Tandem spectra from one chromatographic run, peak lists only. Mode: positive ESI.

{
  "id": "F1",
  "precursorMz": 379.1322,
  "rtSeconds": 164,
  "productMz": [145.019, 160.032, 160.075, 196.199, 223.106, 226.990, 233.079, 251.081, 265.139, 266.153, 276.054, 277.095, 289.949, 293.178, 301.924, 308.001, 319.138, 337.072, 338.012, 338.194, 377.143, 379.134],
  "intensity": [11, 9, 6, 8, 6, 6, 7, 6, 6, 7, 8, 6, 7, 6, 9, 10, 6, 6, 6, 6, 100, 50]
}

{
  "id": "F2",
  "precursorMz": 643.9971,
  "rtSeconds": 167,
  "productMz": [120.080, 152.055, 233.089, 246.121, 261.966, 270.940, 304.162, 320.890, 335.156, 349.964, 353.953, 396.134, 519.754, 529.983, 561.997, 571.709, 582.024, 602.014, 624.025, 640.894, 641.019, 641.497],
  "intensity": [55, 53, 62, 47, 47, 53, 77, 70, 55, 55, 66, 77, 60, 47, 53, 47, 100, 74, 55, 72, 94, 70]
}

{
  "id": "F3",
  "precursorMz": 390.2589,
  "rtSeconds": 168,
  "productMz": [89.059, 133.086, 134.089, 177.112, 221.138, 265.165, 283.175, 327.201, 371.228, 372.232, 373.234, 388.254],
  "intensity": [41, 44, 4, 19, 6, 4, 3, 4, 100, 22, 5, 16]
}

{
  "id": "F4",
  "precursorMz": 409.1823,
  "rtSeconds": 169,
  "productMz": [349.183, 407.189, 409.184],
  "intensity": [10, 100, 73]
}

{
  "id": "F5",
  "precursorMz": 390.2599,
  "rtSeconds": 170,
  "productMz": [89.059, 90.063, 133.086, 177.111, 178.115, 221.139, 265.162, 283.175, 327.199, 371.228, 372.233, 373.230, 388.255],
  "intensity": [38, 2, 41, 21, 2, 6, 4, 3, 3, 100, 24, 6, 16]
}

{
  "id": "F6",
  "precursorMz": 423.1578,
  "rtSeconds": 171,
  "productMz": [100.993, 190.099, 220.020, 230.944, 238.985, 251.076, 252.090, 267.063, 267.124, 299.175, 305.090, 305.156, 335.244, 349.237, 363.161, 364.162, 364.195, 379.077, 410.852, 420.715, 421.166, 423.158],
  "intensity": [6, 7, 4, 5, 4, 6, 7, 4, 8, 6, 5, 5, 8, 5, 38, 23, 5, 5, 6, 5, 100, 75]
}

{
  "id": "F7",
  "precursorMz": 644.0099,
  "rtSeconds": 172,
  "productMz": [328.822, 346.423, 351.972, 359.000, 468.002, 481.263, 482.253, 490.990, 497.032, 501.986, 505.372, 539.954, 549.020, 551.019, 602.017, 607.222, 624.360, 624.931, 641.000, 641.234, 642.014, 644.012],
  "intensity": [9, 13, 10, 7, 7, 100, 8, 9, 8, 10, 11, 8, 7, 9, 28, 9, 7, 7, 55, 24, 7, 90]
}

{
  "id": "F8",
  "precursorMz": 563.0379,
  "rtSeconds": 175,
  "productMz": [271.031, 272.027, 293.014, 294.017, 295.009, 295.175, 311.024, 312.029, 345.007, 428.017],
  "intensity": [5, 2, 100, 18, 12, 2, 5, 2, 3, 2]
}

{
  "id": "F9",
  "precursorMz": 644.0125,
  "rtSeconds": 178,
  "productMz": [87.043, 89.065, 132.071, 133.098, 194.001, 252.911, 278.922, 297.076, 341.118, 353.139, 377.005, 377.038, 388.158, 458.204, 498.122, 501.123, 525.055, 583.051, 602.011, 641.000, 641.511, 644.013],
  "intensity": [8, 11, 6, 8, 6, 7, 9, 7, 8, 8, 10, 8, 8, 12, 6, 6, 6, 9, 9, 12, 6, 100]
}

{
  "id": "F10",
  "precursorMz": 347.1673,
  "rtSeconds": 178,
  "productMz": [112.966, 121.105, 148.038, 179.052, 189.117, 215.134, 221.016, 243.010, 267.027, 273.167, 287.007, 293.135, 296.872, 297.054, 307.000, 321.122, 322.027, 324.011, 328.209, 347.165],
  "intensity": [12, 11, 9, 7, 6, 9, 9, 8, 10, 5, 8, 8, 6, 8, 7, 10, 9, 7, 8, 100]
}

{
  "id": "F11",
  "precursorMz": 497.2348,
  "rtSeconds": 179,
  "productMz": [97.064, 135.080, 143.980, 158.904, 165.083, 190.035, 221.138, 225.099, 231.049, 239.071, 241.000, 259.007, 277.026, 285.021, 316.850, 327.037, 353.002, 434.148, 477.057, 494.266, 495.245, 497.235],
  "intensity": [5, 3, 3, 3, 3, 5, 4, 3, 3, 4, 5, 3, 5, 4, 3, 4, 3, 4, 3, 6, 17, 100]
}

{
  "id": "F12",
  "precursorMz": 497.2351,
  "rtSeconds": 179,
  "productMz": [99.984, 139.003, 148.040, 232.925, 240.999, 267.025, 269.038, 313.003, 329.996, 366.417, 391.164, 394.011, 396.151, 399.006, 451.066, 452.933, 465.674, 482.262, 494.315, 495.240, 495.299, 497.236],
  "intensity": [1, 1, 2, 1, 3, 1, 2, 1, 1, 2, 1, 1, 2, 1, 2, 2, 1, 1, 2, 15, 2, 100]
}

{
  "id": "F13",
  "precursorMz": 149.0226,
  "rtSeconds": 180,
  "productMz": [79.017, 79.052, 87.045, 113.057, 121.027, 125.956, 139.006, 149.024],
  "intensity": [9, 7, 6, 15, 8, 5, 8, 100]
}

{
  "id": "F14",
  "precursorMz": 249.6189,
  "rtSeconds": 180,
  "productMz": [133.065, 139.041, 161.066, 163.023, 181.037, 183.080, 186.035, 189.041, 192.913, 196.087, 204.148, 205.020, 205.089, 206.056, 207.058, 223.026, 227.106, 233.069, 241.032],
  "intensity": [7, 12, 35, 12, 17, 47, 6, 24, 6, 12, 9, 6, 45, 6, 50, 10, 100, 39, 16]
}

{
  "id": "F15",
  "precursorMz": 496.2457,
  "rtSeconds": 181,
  "productMz": [308.343, 328.307, 437.235, 438.242, 439.233, 488.544, 496.243],
  "intensity": [2, 2, 32, 7, 5, 3, 100]
}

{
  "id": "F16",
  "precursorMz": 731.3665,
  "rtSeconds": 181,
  "productMz": [205.006, 221.140, 239.150, 325.006, 378.025, 392.130, 406.951, 464.009, 479.103, 512.017, 569.314, 629.581, 635.059, 644.013, 671.025, 672.997, 687.552, 727.432, 727.463, 729.264, 729.306, 731.371],
  "intensity": [8, 7, 6, 6, 7, 6, 7, 6, 6, 6, 18, 8, 6, 6, 8, 6, 7, 7, 6, 6, 11, 100]
}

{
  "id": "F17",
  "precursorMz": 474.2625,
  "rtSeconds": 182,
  "productMz": [81.071, 87.039, 89.060, 103.039, 131.072, 133.086, 135.099, 175.093, 177.113, 239.139, 255.073, 265.164, 307.029, 329.082, 351.313, 371.228, 375.027, 407.413, 438.982, 459.205, 459.282, 460.288],
  "intensity": [4, 5, 51, 4, 8, 62, 4, 4, 18, 4, 4, 16, 6, 7, 6, 6, 5, 6, 6, 7, 100, 20]
}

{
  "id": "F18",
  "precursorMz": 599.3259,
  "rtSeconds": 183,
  "productMz": [158.903, 183.072, 218.956, 231.066, 294.078, 297.078, 299.019, 326.019, 337.741, 349.810, 375.096, 406.130, 421.042, 424.104, 432.973, 463.032, 479.239, 496.091, 505.172, 549.275, 579.001, 599.329],
  "intensity": [8, 6, 6, 4, 7, 5, 6, 7, 14, 5, 6, 6, 6, 6, 9, 6, 10, 6, 13, 5, 5, 100]
}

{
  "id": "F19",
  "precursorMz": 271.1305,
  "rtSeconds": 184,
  "productMz": [126.046, 129.051, 132.062, 139.053, 148.060, 156.013, 161.064, 163.030, 164.156, 174.070, 181.042, 183.080, 198.105, 205.091, 207.056, 218.098, 227.105, 233.072, 249.065, 249.117, 251.080, 271.131],
  "intensity": [2, 1, 2, 1, 2, 2, 6, 2, 2, 2, 1, 4, 2, 1, 11, 4, 2, 5, 2, 12, 7, 100]
}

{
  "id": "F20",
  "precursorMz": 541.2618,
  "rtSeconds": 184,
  "productMz": [101.094, 200.131, 208.982, 259.107, 283.180, 318.055, 355.021, 376.027, 382.034, 395.806, 409.238, 409.927, 414.200, 431.729, 445.426, 456.064, 481.260, 500.032, 520.338, 538.302, 539.266, 541.261],
  "intensity": [1, 1, 2, 1, 1, 1, 2, 1, 2, 1, 1, 1, 2, 1, 2, 2, 3, 1, 1, 1, 19, 100]
}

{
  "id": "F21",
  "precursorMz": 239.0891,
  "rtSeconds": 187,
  "productMz": [115.955, 141.090, 159.986, 162.994, 177.113, 185.129, 203.919, 213.923, 221.168, 229.038, 236.012, 239.087],
  "intensity": [6, 7, 7, 5, 8, 6, 6, 6, 9, 9, 6, 100]
}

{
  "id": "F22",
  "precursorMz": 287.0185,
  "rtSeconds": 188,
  "productMz": [89.060, 92.049, 108.044, 109.048, 110.067, 120.053, 130.018, 132.013, 144.038, 155.972, 156.011, 157.014, 158.007, 285.021, 285.113, 285.162, 287.017],
  "intensity": [4, 26, 20, 3, 3, 3, 5, 7, 2, 2, 100, 9, 11, 18, 2, 3, 27]
}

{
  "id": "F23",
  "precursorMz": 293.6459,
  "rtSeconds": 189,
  "productMz": [89.060, 139.051, 145.015, 145.134, 148.017, 161.065, 163.028, 166.978, 181.039, 183.079, 189.040, 196.086, 199.943, 207.055, 208.054, 221.146, 227.107, 233.071, 249.120, 251.088, 271.130, 277.101],
  "intensity": [45, 19, 10, 10, 13, 25, 25, 10, 12, 32, 14, 11, 14, 48, 16, 11, 22, 83, 16, 59, 100, 38]
}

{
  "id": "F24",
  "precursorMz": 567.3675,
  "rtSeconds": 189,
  "productMz": [87.044, 89.059, 90.062, 131.071, 133.086, 134.087, 175.099, 177.111, 178.116, 221.139, 265.165, 309.192, 353.216, 371.227, 397.245, 459.281, 503.306, 547.333, 548.337, 549.338, 564.358, 565.362],
  "intensity": [4, 45, 2, 2, 51, 4, 2, 24, 2, 6, 4, 2, 4, 2, 2, 2, 3, 80, 33, 6, 100, 52]
}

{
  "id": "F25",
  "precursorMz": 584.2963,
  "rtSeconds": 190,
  "productMz": [122.104, 257.003, 269.239, 271.007, 297.125, 298.115, 306.164, 360.947, 402.195, 442.927, 455.980, 492.881, 525.290, 526.243, 526.289, 527.302, 528.311, 562.015, 581.236, 581.350, 582.273, 584.298],
  "intensity": [2, 2, 2, 2, 2, 2, 2, 3, 2, 2, 2, 2, 38, 3, 13, 5, 2, 2, 3, 5, 2, 100]
}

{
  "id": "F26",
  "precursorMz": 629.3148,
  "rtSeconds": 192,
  "productMz": [133.083, 178.111, 210.962, 305.685, 315.163, 315.666, 316.165, 380.152, 395.111, 428.779, 454.046, 469.130, 497.095, 498.651, 499.278, 525.278, 557.062, 613.350, 626.305, 626.684, 627.325, 629.312],
  "intensity": [2, 2, 2, 3, 1, 2, 1, 1, 2, 2, 2, 2, 1, 1, 3, 1, 2, 1, 2, 2, 4, 100]
}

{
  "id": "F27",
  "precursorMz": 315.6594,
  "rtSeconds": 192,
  "productMz": [89.058, 133.081, 139.051, 145.022, 161.064, 166.090, 174.074, 188.103, 196.084, 207.053, 218.099, 232.123, 233.068, 240.111, 249.121, 251.080, 262.116, 271.132, 277.091, 293.143, 301.153, 315.657],
  "intensity": [36, 10, 8, 7, 7, 12, 12, 11, 29, 16, 7, 9, 8, 10, 7, 41, 6, 8, 22, 42, 6, 100]
}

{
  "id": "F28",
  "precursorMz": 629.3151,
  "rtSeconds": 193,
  "productMz": [89.063, 122.945, 331.062, 569.282, 569.316, 570.316, 571.300, 599.980, 627.317, 629.314],
  "intensity": [2, 3, 2, 3, 12, 5, 3, 2, 100, 47]
}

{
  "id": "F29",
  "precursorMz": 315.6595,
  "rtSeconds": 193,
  "productMz": [89.060, 126.012, 132.076, 133.086, 145.019, 148.059, 149.031, 166.085, 181.048, 183.075, 185.122, 189.048, 194.117, 207.060, 233.072, 234.071, 251.083, 262.126, 277.096, 278.098, 293.141, 315.660],
  "intensity": [29, 8, 7, 18, 12, 7, 7, 19, 7, 14, 7, 9, 7, 9, 12, 10, 13, 7, 15, 9, 29, 100]
}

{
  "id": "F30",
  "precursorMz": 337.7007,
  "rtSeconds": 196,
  "productMz": [89.060, 133.084, 144.077, 166.092, 174.075, 177.112, 188.106, 189.044, 196.087, 207.052, 210.113, 227.102, 232.131, 233.069, 249.120, 252.082, 261.125, 277.097, 315.088, 315.163, 321.123, 333.094],
  "intensity": [100, 68, 44, 27, 18, 28, 63, 29, 20, 24, 20, 28, 17, 33, 28, 15, 15, 51, 19, 20, 21, 30]
}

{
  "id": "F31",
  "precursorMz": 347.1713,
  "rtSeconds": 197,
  "productMz": [89.059, 123.050, 133.029, 153.088, 167.077, 182.061, 213.159, 218.972, 227.014, 236.972, 269.094, 271.151, 287.116, 293.050, 302.128, 316.122, 319.945, 322.133, 328.922, 338.102, 345.664, 347.170],
  "intensity": [17, 12, 5, 6, 9, 9, 9, 9, 5, 6, 8, 6, 8, 9, 9, 5, 6, 8, 6, 5, 6, 100]
}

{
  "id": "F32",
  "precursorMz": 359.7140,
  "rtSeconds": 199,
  "productMz": [89.060, 133.085, 134.086, 144.078, 166.090, 177.112, 188.103, 196.085, 199.129, 207.054, 210.117, 221.135, 232.132, 233.071, 254.143, 309.189, 337.174, 338.170, 341.213, 351.203, 351.701, 352.206],
  "intensity": [100, 57, 7, 50, 57, 35, 71, 6, 5, 9, 25, 11, 15, 12, 16, 6, 12, 8, 11, 51, 11, 8]
}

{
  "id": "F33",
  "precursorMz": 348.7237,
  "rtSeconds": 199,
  "productMz": [80.053, 87.042, 89.060, 102.066, 124.080, 133.086, 144.075, 155.102, 166.092, 168.106, 177.114, 178.112, 188.103, 199.126, 203.116, 221.139, 223.152, 243.150, 269.101, 318.204, 340.206, 347.174],
  "intensity": [6, 5, 60, 7, 10, 100, 6, 9, 7, 4, 39, 4, 29, 6, 4, 27, 4, 7, 4, 6, 18, 5]
}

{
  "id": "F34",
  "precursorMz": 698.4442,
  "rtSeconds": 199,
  "productMz": [87.042, 89.059, 133.086, 134.089, 177.112, 397.245, 679.411, 680.419, 681.419, 696.437, 698.446],
  "intensity": [3, 32, 26, 2, 9, 3, 26, 9, 3, 100, 8]
}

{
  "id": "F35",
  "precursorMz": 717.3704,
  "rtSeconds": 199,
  "productMz": [218.071, 267.937, 284.958, 313.028, 333.069, 341.967, 411.980, 466.567, 473.039, 494.817, 548.881, 565.557, 602.042, 616.524, 616.816, 675.983, 676.134, 715.048, 715.233, 715.340, 715.383, 717.370],
  "intensity": [6, 5, 5, 5, 5, 5, 7, 6, 5, 5, 5, 5, 5, 6, 7, 7, 5, 8, 5, 5, 15, 100]
}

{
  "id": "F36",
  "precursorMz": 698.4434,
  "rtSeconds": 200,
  "productMz": [87.044, 89.059, 133.085, 177.111, 221.139, 679.413, 680.412, 681.411, 696.438, 698.444],
  "intensity": [3, 27, 27, 11, 4, 20, 7, 3, 100, 7]
}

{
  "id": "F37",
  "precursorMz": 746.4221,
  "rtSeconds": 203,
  "productMz": [670.207, 742.461, 746.423],
  "intensity": [1, 2, 100]
}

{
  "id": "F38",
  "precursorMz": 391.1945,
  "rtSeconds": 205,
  "productMz": [103.040, 120.974, 133.082, 195.090, 204.065, 217.072, 219.124, 236.058, 247.102, 253.184, 266.982, 284.152, 289.115, 293.081, 297.163, 315.207, 334.993, 349.004, 362.662, 389.252, 389.685, 391.194],
  "intensity": [16, 9, 16, 9, 9, 10, 12, 8, 11, 8, 11, 8, 8, 11, 15, 8, 10, 9, 12, 8, 9, 100]
}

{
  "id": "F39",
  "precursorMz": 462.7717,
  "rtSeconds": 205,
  "productMz": [89.060, 99.040, 133.083, 163.030, 177.112, 189.114, 259.122, 277.167, 279.103, 305.011, 308.243, 365.189, 377.977, 393.212, 395.052, 395.167, 410.247, 440.216, 443.082, 450.258, 454.257, 454.755],
  "intensity": [84, 19, 35, 20, 19, 23, 29, 18, 24, 27, 19, 18, 18, 37, 22, 20, 31, 34, 20, 21, 100, 56]
}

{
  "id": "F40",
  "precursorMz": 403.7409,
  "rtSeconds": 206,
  "productMz": [89.060, 90.065, 133.085, 144.078, 153.021, 166.090, 177.112, 188.104, 199.127, 210.115, 221.137, 232.133, 233.070, 239.148, 276.147, 283.173, 381.198, 384.237, 393.094, 395.226, 395.740, 396.223],
  "intensity": [72, 8, 82, 52, 8, 34, 80, 54, 12, 63, 24, 16, 17, 10, 13, 8, 13, 14, 9, 100, 10, 9]
}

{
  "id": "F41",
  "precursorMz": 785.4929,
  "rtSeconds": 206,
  "productMz": [87.041, 89.059, 91.082, 131.071, 133.087, 134.090, 151.034, 175.092, 177.112, 254.974, 312.065, 445.502, 525.137, 574.939, 767.454, 767.518, 768.401, 768.469, 769.483, 773.853, 781.369, 785.499],
  "intensity": [10, 79, 7, 16, 69, 6, 6, 7, 24, 6, 6, 6, 6, 7, 35, 6, 7, 19, 7, 6, 10, 100]
}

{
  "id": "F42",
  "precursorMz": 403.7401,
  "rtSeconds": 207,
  "productMz": [89.059, 133.085, 144.078, 166.091, 177.113, 178.113, 188.102, 210.113, 221.135, 232.130, 254.147, 265.168, 277.095, 374.230, 381.196, 381.696, 384.242, 385.240, 395.227, 395.732, 396.227, 396.727],
  "intensity": [100, 63, 24, 76, 32, 8, 15, 16, 17, 24, 23, 17, 8, 8, 10, 13, 34, 8, 58, 21, 8, 7]
}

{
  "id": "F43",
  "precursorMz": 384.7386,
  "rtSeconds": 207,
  "productMz": [80.056, 89.060, 102.066, 103.040, 111.072, 112.077, 124.083, 131.066, 133.084, 134.090, 142.088, 151.097, 155.098, 177.112, 196.958, 199.120, 200.120, 221.140, 225.125, 236.905, 265.132, 327.193],
  "intensity": [10, 81, 24, 3, 10, 5, 9, 8, 100, 8, 4, 7, 26, 54, 4, 8, 5, 27, 4, 4, 4, 3]
}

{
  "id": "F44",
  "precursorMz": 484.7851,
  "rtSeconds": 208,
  "productMz": [89.059, 95.083, 133.085, 177.110, 208.955, 228.951, 232.127, 233.138, 258.154, 269.151, 403.168, 428.193, 437.235, 462.224, 465.278, 473.809, 476.280, 476.576, 476.771, 477.250, 477.282, 480.262],
  "intensity": [47, 16, 100, 27, 18, 18, 15, 20, 17, 16, 20, 15, 19, 17, 24, 19, 79, 19, 32, 19, 28, 20]
}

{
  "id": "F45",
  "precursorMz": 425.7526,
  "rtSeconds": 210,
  "productMz": [89.058, 117.094, 124.075, 133.086, 135.098, 144.078, 166.091, 177.113, 188.104, 210.116, 221.139, 232.129, 233.071, 254.145, 265.166, 362.728, 406.250, 406.750, 415.264, 417.238, 417.740, 418.240],
  "intensity": [88, 10, 12, 100, 12, 55, 48, 43, 86, 30, 29, 54, 13, 17, 14, 12, 34, 27, 17, 37, 38, 11]
}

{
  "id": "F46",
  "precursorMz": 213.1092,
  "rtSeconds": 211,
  "productMz": [82.012, 89.061, 111.047, 131.107, 138.063, 141.958, 149.941, 166.068, 167.949, 184.142, 187.000, 195.119, 202.108, 210.185, 213.110],
  "intensity": [2, 9, 5, 3, 4, 4, 11, 4, 4, 4, 4, 4, 5, 5, 100]
}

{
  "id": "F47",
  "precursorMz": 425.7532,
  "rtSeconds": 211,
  "productMz": [89.061, 90.064, 93.962, 97.097, 103.038, 133.085, 144.078, 155.100, 166.091, 173.078, 177.114, 188.104, 191.089, 210.116, 221.137, 254.145, 257.150, 276.163, 381.425, 397.257, 406.251, 417.243],
  "intensity": [97, 30, 15, 14, 35, 80, 25, 24, 37, 14, 58, 64, 14, 21, 47, 40, 14, 21, 15, 15, 24, 100]
}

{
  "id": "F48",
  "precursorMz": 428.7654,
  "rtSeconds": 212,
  "productMz": [80.055, 87.042, 89.058, 102.067, 111.070, 113.060, 124.080, 131.067, 133.086, 134.087, 135.073, 146.094, 155.099, 164.103, 177.112, 190.118, 199.125, 221.137, 223.135, 243.151, 283.178, 305.224],
  "intensity": [14, 4, 76, 14, 7, 4, 16, 4, 100, 3, 3, 14, 22, 3, 46, 4, 19, 15, 3, 4, 4, 3]
}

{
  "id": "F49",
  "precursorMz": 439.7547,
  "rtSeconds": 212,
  "productMz": [80.055, 87.043, 89.059, 90.063, 133.085, 134.089, 144.079, 147.093, 155.101, 166.090, 175.095, 177.112, 188.105, 199.126, 210.117, 221.136, 232.131, 254.138, 266.167, 395.224, 437.244, 438.241],
  "intensity": [5, 10, 96, 6, 100, 10, 39, 5, 15, 41, 6, 30, 54, 12, 30, 9, 22, 14, 9, 7, 5, 7]
}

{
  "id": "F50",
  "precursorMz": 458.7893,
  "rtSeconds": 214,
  "productMz": [80.054, 87.045, 89.059, 90.063, 102.067, 124.080, 133.085, 144.075, 155.101, 166.091, 177.113, 188.103, 199.126, 210.120, 221.139, 232.130, 239.153, 243.153, 265.163, 283.174, 450.282, 457.234],
  "intensity": [15, 10, 74, 10, 14, 10, 100, 20, 17, 17, 90, 29, 24, 15, 55, 23, 10, 12, 21, 10, 11, 44]
}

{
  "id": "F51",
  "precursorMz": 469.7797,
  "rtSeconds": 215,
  "productMz": [87.042, 89.060, 131.069, 133.087, 134.087, 144.082, 166.090, 177.115, 188.103, 199.092, 207.056, 210.116, 221.136, 232.131, 265.162, 298.171, 450.259, 458.789, 459.297, 461.266, 461.772, 469.783],
  "intensity": [8, 100, 11, 38, 8, 15, 28, 44, 21, 7, 8, 19, 25, 24, 7, 10, 7, 14, 11, 54, 17, 12]
}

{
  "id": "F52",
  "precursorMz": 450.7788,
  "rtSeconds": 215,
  "productMz": [80.056, 87.042, 89.059, 90.062, 124.080, 131.069, 133.085, 146.094, 155.099, 168.106, 175.096, 177.112, 178.113, 193.049, 199.124, 221.138, 223.144, 243.151, 332.055, 371.235, 375.123, 428.268],
  "intensity": [7, 6, 69, 5, 7, 4, 100, 14, 23, 5, 6, 43, 6, 5, 22, 16, 4, 7, 4, 9, 6, 7]
}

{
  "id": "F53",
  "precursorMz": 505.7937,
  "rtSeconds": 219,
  "productMz": [87.044, 89.058, 131.070, 133.086, 134.088, 144.078, 166.089, 177.114, 188.105, 199.121, 210.118, 221.137, 230.157, 243.153, 265.162, 276.156, 309.190, 353.228, 483.275, 494.795, 495.302, 503.315],
  "intensity": [8, 100, 13, 96, 8, 26, 15, 58, 26, 8, 30, 19, 7, 8, 9, 12, 8, 9, 8, 6, 7, 10]
}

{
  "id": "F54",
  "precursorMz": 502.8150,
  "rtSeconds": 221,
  "productMz": [80.056, 87.040, 89.059, 103.038, 133.087, 151.104, 166.090, 177.114, 188.107, 193.047, 199.092, 199.126, 212.128, 221.139, 232.136, 243.153, 285.040, 316.086, 371.224, 494.306, 501.256, 502.811],
  "intensity": [18, 7, 100, 10, 87, 7, 27, 28, 8, 8, 6, 18, 6, 31, 7, 10, 7, 6, 6, 10, 8, 8]
}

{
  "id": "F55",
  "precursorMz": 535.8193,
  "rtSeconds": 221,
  "productMz": [80.054, 89.059, 133.086, 144.076, 166.090, 177.112, 178.113, 188.101, 193.051, 199.125, 210.118, 221.137, 232.128, 243.150, 254.143, 276.155, 524.829, 525.335, 527.305, 527.803, 528.307, 535.816],
  "intensity": [16, 100, 99, 14, 24, 80, 21, 37, 17, 15, 28, 18, 13, 24, 25, 14, 33, 28, 79, 45, 15, 78]
}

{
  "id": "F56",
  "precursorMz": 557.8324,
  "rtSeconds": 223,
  "productMz": [89.060, 133.085, 144.078, 166.090, 177.113, 178.116, 188.103, 199.124, 221.138, 232.132, 254.144, 265.166, 276.156, 298.169, 546.844, 547.346, 549.321, 549.818, 550.321, 555.352, 555.861, 557.833],
  "intensity": [68, 72, 13, 29, 71, 14, 21, 15, 16, 29, 46, 11, 21, 16, 36, 28, 67, 53, 22, 20, 12, 100]
}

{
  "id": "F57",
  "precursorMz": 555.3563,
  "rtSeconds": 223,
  "productMz": [89.061, 133.086, 144.078, 155.099, 166.091, 177.111, 188.104, 210.117, 221.141, 232.127, 254.144, 276.158, 546.810, 546.850, 547.339, 547.839, 549.325, 549.823, 550.323, 553.268, 553.304, 555.359],
  "intensity": [38, 100, 21, 17, 29, 51, 46, 23, 25, 34, 35, 31, 18, 47, 51, 28, 77, 24, 20, 29, 20, 25]
}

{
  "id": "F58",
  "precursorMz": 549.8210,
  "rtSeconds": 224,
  "productMz": [87.042, 89.058, 90.063, 109.069, 117.090, 124.078, 133.086, 144.077, 166.089, 177.112, 178.118, 188.101, 199.127, 210.119, 219.122, 221.138, 232.132, 243.155, 254.143, 265.163, 538.833, 546.813],
  "intensity": [8, 84, 18, 7, 15, 13, 100, 21, 15, 68, 7, 27, 25, 28, 9, 41, 8, 16, 13, 17, 8, 7]
}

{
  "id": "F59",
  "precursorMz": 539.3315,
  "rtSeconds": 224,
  "productMz": [80.056, 89.059, 90.064, 102.066, 117.092, 124.080, 133.085, 134.090, 155.100, 159.099, 168.103, 175.098, 177.113, 193.053, 199.125, 221.137, 243.152, 265.165, 266.167, 397.243, 459.917, 537.324],
  "intensity": [16, 100, 9, 8, 11, 16, 84, 8, 40, 6, 6, 6, 71, 10, 19, 14, 36, 8, 7, 8, 6, 6]
}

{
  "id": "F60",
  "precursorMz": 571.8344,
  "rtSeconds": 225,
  "productMz": [89.059, 90.063, 131.073, 133.085, 144.077, 166.089, 177.113, 188.103, 199.125, 210.115, 221.138, 232.131, 243.154, 254.142, 276.157, 327.210, 397.245, 568.306, 568.807, 568.855, 569.312, 571.834],
  "intensity": [79, 8, 8, 100, 6, 17, 36, 21, 10, 22, 20, 21, 13, 11, 10, 7, 9, 11, 9, 10, 9, 9]
}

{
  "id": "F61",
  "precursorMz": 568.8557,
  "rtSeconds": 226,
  "productMz": [87.042, 89.059, 102.067, 133.085, 155.102, 166.092, 177.112, 188.104, 199.123, 210.120, 219.123, 221.137, 232.128, 243.152, 252.164, 254.144, 276.156, 298.169, 309.192, 317.708, 567.303, 568.852],
  "intensity": [7, 100, 10, 78, 11, 19, 49, 23, 8, 16, 7, 26, 20, 16, 7, 16, 9, 12, 8, 9, 28, 26]
}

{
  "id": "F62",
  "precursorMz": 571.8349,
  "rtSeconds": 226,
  "productMz": [80.055, 87.043, 89.060, 90.060, 124.081, 131.069, 133.085, 134.088, 166.088, 177.112, 178.113, 188.102, 199.126, 210.118, 221.139, 232.130, 254.142, 265.165, 276.156, 283.184, 569.330, 571.837],
  "intensity": [9, 12, 89, 6, 8, 12, 100, 10, 19, 50, 8, 28, 13, 18, 9, 19, 16, 9, 9, 7, 7, 9]
}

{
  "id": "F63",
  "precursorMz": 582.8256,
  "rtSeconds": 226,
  "productMz": [89.060, 133.085, 149.023, 166.091, 177.112, 188.104, 193.048, 210.119, 232.124, 237.078, 276.162, 298.173, 550.315, 563.267, 571.337, 571.838, 572.337, 579.845, 580.314, 580.340, 580.851, 582.826],
  "intensity": [23, 11, 7, 6, 13, 6, 24, 10, 8, 14, 4, 6, 4, 9, 11, 11, 5, 13, 14, 13, 9, 100]
}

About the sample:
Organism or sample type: Homo sapiens
Mass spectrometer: maXis
Study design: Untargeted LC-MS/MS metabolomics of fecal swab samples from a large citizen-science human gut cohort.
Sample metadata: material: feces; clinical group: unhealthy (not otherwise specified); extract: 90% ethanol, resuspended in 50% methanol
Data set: AmericanGut3K dataset
Repository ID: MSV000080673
